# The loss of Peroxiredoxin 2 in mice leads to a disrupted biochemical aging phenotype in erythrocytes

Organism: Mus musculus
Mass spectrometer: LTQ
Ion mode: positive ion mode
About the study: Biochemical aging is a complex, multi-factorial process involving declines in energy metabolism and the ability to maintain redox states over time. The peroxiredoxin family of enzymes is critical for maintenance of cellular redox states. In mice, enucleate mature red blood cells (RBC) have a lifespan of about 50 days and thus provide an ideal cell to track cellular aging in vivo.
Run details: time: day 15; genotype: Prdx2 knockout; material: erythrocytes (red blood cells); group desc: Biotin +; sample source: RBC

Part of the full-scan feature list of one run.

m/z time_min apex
261.0 6.35 2.0e4
132.2 6.35 2.0e4
236.1 6.35 1.9e4
243.1 6.35 1.8e4
353.1 6.35 1.3e4
375.2 6.35 1.2e4
406.7 6.35 1.2e4
469.8 6.35 9.2e3
233.1 6.36 2.7e4
251.1 6.36 2.3e4
125.2 6.36 1.2e4
328.1 6.36 1.0e4
123.1 6.36 6.0e4
295.0 6.36 4.1e4
316.1 6.36 2.8e4
340.3 6.36 2.3e4
258.1 6.36 2.1e4
339.0 6.36 1.2e4
351.9 6.36 1.1e4
378.3 6.36 9.8e3
373.0 6.36 9.8e3
432.2 6.36 7.5e3
146.1 6.37 2.6e4
314.0 6.37 2.1e4
248.1 6.37 2.0e4
311.9 6.37 1.8e4
468.9 6.37 1.4e4
306.4 6.37 1.2e4
225.1 6.38 2.6e4
231.1 6.38 2.5e4
215.1 6.38 2.4e4
309.9 6.38 2.0e4
363.8 6.38 1.8e4
381.1 6.38 1.1e4
527.1 6.38 1.1e4
387.6 6.38 1.1e4
490.4 6.38 8.6e3
383.4 6.38 2.7e4
360.0 6.38 1.3e4
305.0 6.38 1.2e4
142.2 6.38 1.2e4
122.2 6.38 1.0e4
144.2 6.39 1.8e4
405.1 6.39 1.4e4
416.2 6.39 1.1e4
340.6 6.39 1.1e4
217.1 6.39 5.9e4
183.1 6.39 4.3e4
278.3 6.39 4.3e4
309.0 6.39 2.8e4
190.1 6.39 2.5e4
118.1 6.39 1.8e4
140.2 6.39 1.5e4
362.1 6.39 1.0e4
457.3 6.39 7.1e3
136.1 6.40 4.5e4
103.2 6.40 3.2e4
188.1 6.40 3.2e4
143.2 6.40 2.7e4
138.2 6.40 2.6e4
104.2 6.40 2.3e4
239.1 6.40 2.2e4
141.2 6.40 2.0e4
214.1 6.40 1.9e4
425.4 6.40 1.7e4
116.2 6.40 1.7e4
393.5 6.40 1.6e4
120.1 6.40 1.3e4
524.0 6.40 1.3e4
439.2 6.40 1.2e4
339.8 6.40 9.8e3
390.3 6.40 9.7e3
540.2 6.40 9.6e3
259.9 6.41 3.6e4
162.1 6.41 2.7e4
806.0 6.41 2.2e4
315.2 6.41 1.4e4
361.0 6.41 8.2e3
450.0 6.41 7.2e3
373.4 6.41 7.1e3
435.2 6.42 9.6e3
496.9 6.42 7.3e3
343.3 6.42 9.8e3
434.1 6.42 8.1e3
353.5 6.43 1.6e4
340.2 6.43 1.5e4
333.8 6.43 9.0e3
412.7 6.44 1.9e4
375.3 6.44 1.7e4
370.3 6.44 1.6e4
329.1 6.45 1.7e4
369.3 6.46 3.5e4
327.3 6.46 1.0e4
482.8 6.46 1.7e4
336.1 6.46 1.3e4
111.2 6.46 7.9e3
130.2 6.47 7.1e4
147.1 6.47 6.7e4
170.1 6.47 4.5e4
127.2 6.47 3.6e4
133.1 6.47 3.1e4
131.2 6.47 2.3e4
156.1 6.47 1.8e4
126.2 6.47 1.7e4
238.1 6.48 1.6e4
409.2 6.48 1.4e4
348.0 6.48 1.0e4
387.2 6.48 7.5e3
805.7 6.48 2.5e4
410.8 6.50 4.3e4
145.1 6.50 2.6e4
321.9 6.50 9.6e3
374.3 6.51 7.2e3
134.2 6.53 2.2e4
394.5 6.55 6.3e4
409.6 6.56 1.1e4
322.3 6.59 1.0e4
113.2 6.67 1.1e4
117.1 6.69 1.6e4
239.2 6.69 1.2e4
329.0 6.69 7.8e3
323.2 6.77 8.0e3
410.8 6.77 1.2e4
311.3 6.78 7.1e3
411.1 6.80 1.1e4
323.5 6.85 7.1e3
394.5 6.94 3.8e4
412.0 6.94 1.1e4
329.3 6.94 8.5e3
410.4 7.02 1.0e4
105.1 7.03 3.3e4
128.2 7.03 1.4e4
106.2 7.03 1.3e4
337.0 7.11 1.3e4
410.7 7.11 1.0e4
329.2 7.19 8.0e3
410.8 7.29 9.9e3
411.4 7.36 1.3e4
410.5 7.37 8.1e3
394.5 7.41 3.8e4
